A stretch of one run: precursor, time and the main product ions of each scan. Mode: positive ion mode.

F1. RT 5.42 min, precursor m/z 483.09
strong (>30%): 482.91 464.86 446.86 203.02 320.87
medium (5-30%): 221.02 274.90 249.01 175.03 218.99 230.98 247.03 146.97 338.92

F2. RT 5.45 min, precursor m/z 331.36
strong (>30%): 330.97 312.88
medium (5-30%): 252.94 280.95 114.93 197.19 179.01 139.12
weak (<5%): 235.08 269.90 150.98 153.00 206.98

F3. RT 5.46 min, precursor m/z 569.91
strong (>30%): 569.89 302.87
medium (5-30%): 153.00 452.88 378.85 388.72 434.82 551.88 406.90 506.60 533.97 284.88 528.84 480.84

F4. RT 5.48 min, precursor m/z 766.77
strong (>30%): 766.72 452.87
medium (5-30%): 406.84 536.76 153.00 378.83
weak (<5%): 560.86 508.86

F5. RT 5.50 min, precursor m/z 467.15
strong (>30%): 152.99 466.90
medium (5-30%): 124.94 296.89

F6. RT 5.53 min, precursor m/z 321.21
strong (>30%): 320.90 203.02 274.86
medium (5-30%): 249.02 147.08 302.87 221.06 260.93 175.01 118.93 292.82 230.99 177.09 246.89

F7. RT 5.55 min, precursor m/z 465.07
strong (>30%): 464.89
medium (5-30%): 446.93 320.86 220.95 202.97
weak (<5%): 302.85 68.86 218.92 274.88 230.91 246.93 146.97 192.96 248.90

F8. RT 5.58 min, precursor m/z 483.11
strong (>30%): 482.87 464.87
medium (5-30%): 276.94 302.82 320.83 221.04 230.99 202.93 258.83 218.97 274.93 446.81 246.93
weak (<5%): 146.96

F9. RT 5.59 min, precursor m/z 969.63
strong (>30%): 969.63 452.85
medium (5-30%): 470.87 426.85 614.82 934.62
weak (<5%): 276.82 632.75 444.91 302.95 258.93 260.98

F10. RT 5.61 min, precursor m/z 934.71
strong (>30%): 934.68 452.84
medium (5-30%): 426.93 470.86 302.83 614.79
weak (<5%): 276.97 260.91 434.77 406.81 632.78

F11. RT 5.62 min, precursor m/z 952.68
strong (>30%): 952.60 426.88 452.80
medium (5-30%): 470.86 934.62 632.76 614.75 276.84 596.77 444.82
weak (<5%): 410.80

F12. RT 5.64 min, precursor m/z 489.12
strong (>30%): 488.89 152.98
medium (5-30%): 452.77 470.87 124.93
weak (<5%): 154.97 153.69 78.88 426.65 344.90

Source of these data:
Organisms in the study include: Phyllanthus emblica, Terminalia bellirica, Terminalia chebula
Mass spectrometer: Sciex QTRAP 6500
This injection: extract: methanol; material: Triphala herbal formulation (dried fruit extract mixture); method: positive mode, IDA EMS-EPI, QTRAP 6500
Title: Global LC-MS/MS based metabolomic profiling of Triphala
Keywords: Metabolomics, Ayurvedic formulation, Triphala, LC-MS/MS
Accession: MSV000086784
